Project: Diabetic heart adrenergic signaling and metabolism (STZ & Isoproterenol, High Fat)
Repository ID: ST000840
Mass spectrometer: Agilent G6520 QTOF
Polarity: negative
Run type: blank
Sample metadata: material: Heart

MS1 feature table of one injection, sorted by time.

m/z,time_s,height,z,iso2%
219.847,1065,7.5e2,-,-
306.075,1065,6.2e2,-,-
673.359,1066,6.9e2,-,-
981.310,1066,6.2e2,-,-
215.913,1066,5.8e2,-,-
463.270,1067,1.3e3,1,-
416.271,1067,8.6e2,-,-
404.233,1067,6.8e2,-,-
617.349,1068,6.3e2,-,-
339.034,1068,5.8e2,-,-
318.885,1068,5.4e2,-,-
490.301,1069,5.8e2,-,-
488.287,1070,1.0e3,-,-
233.059,1070,8.4e2,-,-
347.209,1070,6.4e2,-,-
418.236,1071,5.5e2,-,-
289.908,1072,8.4e2,-,-
435.280,1073,1.0e3,-,-
475.297,1073,7.4e2,-,-
345.093,1073,7.1e2,-,-
195.907,1073,6.6e2,-,-
299.820,1074,1.0e3,-,-
219.845,1074,7.8e2,-,-
635.359,1074,7.1e2,-,-
501.267,1075,7.0e2,-,-
365.887,1075,6.1e2,-,-
607.377,1075,6.1e2,-,-
408.282,1076,1.2e3,-,-
352.858,1076,7.8e2,-,-
306.077,1076,7.3e2,-,-
491.269,1076,5.8e2,-,-
338.895,1076,5.4e2,-,-
361.189,1076,5.4e2,-,-
195.809,1077,6.0e2,-,-
505.278,1077,5.7e2,-,-
476.333,1078,7.3e2,-,-
617.343,1078,5.5e2,-,-
396.865,1079,9.3e2,-,-
270.900,1079,7.1e2,-,-
991.955,1080,6.9e2,-,-
176.048,1081,8.6e2,-,-
314.901,1081,6.3e2,-,-
197.958,1081,5.9e2,-,-
435.285,1083,9.8e2,-,-
311.904,1083,8.8e2,-,-
275.220,1083,8.4e2,-,-
174.062,1083,5.6e2,-,-
390.254,1084,1.2e3,-,-
444.242,1084,5.9e2,-,-
463.276,1085,1.4e3,1,-
156.946,1085,1.1e3,-,-
337.897,1085,7.2e2,-,-
635.361,1085,6.3e2,-,-
462.271,1086,1.1e3,-,-
297.823,1086,1.0e3,-,-
257.925,1086,9.9e2,-,-
1122.019,1086,8.9e2,-,-
365.890,1086,7.5e2,-,-
459.313,1086,7.4e2,-,-
162.839,1086,7.1e2,-,-
591.335,1086,6.4e2,-,-
274.053,1087,8.4e2,-,-
309.101,1087,8.3e2,-,-
249.038,1087,5.9e2,-,-
211.079,1087,5.5e2,-,-
419.280,1088,6.2e2,-,-
195.811,1088,5.6e2,-,-
299.824,1089,7.2e2,-,-
505.287,1089,6.9e2,-,-
432.261,1089,6.5e2,-,-
172.831,1089,5.7e2,-,-
235.923,1090,7.5e2,-,-
673.366,1090,6.2e2,-,-
504.299,1090,5.9e2,-,-
711.941,1091,8.1e2,-,-
138.938,1091,7.3e2,-,-
136.891,1092,6.4e2,-,-
404.231,1092,5.8e2,-,-
375.189,1092,5.6e2,-,-
473.280,1093,9.5e2,-,-
450.315,1093,7.4e2,-,-
418.238,1093,5.6e2,-,-
257.926,1094,1.1e3,-,-
259.921,1094,8.3e2,-,-
275.106,1094,7.4e2,-,-
255.823,1094,7.1e2,-,-
253.019,1094,5.9e2,-,-
132.869,1094,5.6e2,-,-
475.296,1094,5.6e2,-,-
396.861,1096,7.3e2,-,-
130.087,1097,5.8e2,-,-
380.904,1097,5.3e2,-,-
219.845,1098,6.6e2,-,-
501.266,1099,9.6e2,-,-
216.912,1099,8.1e2,-,-
365.220,1099,5.5e2,-,-
581.368,1100,1.0e3,-,-
370.869,1101,8.4e2,-,-
491.269,1101,8.1e2,-,-
195.907,1101,6.7e2,-,-
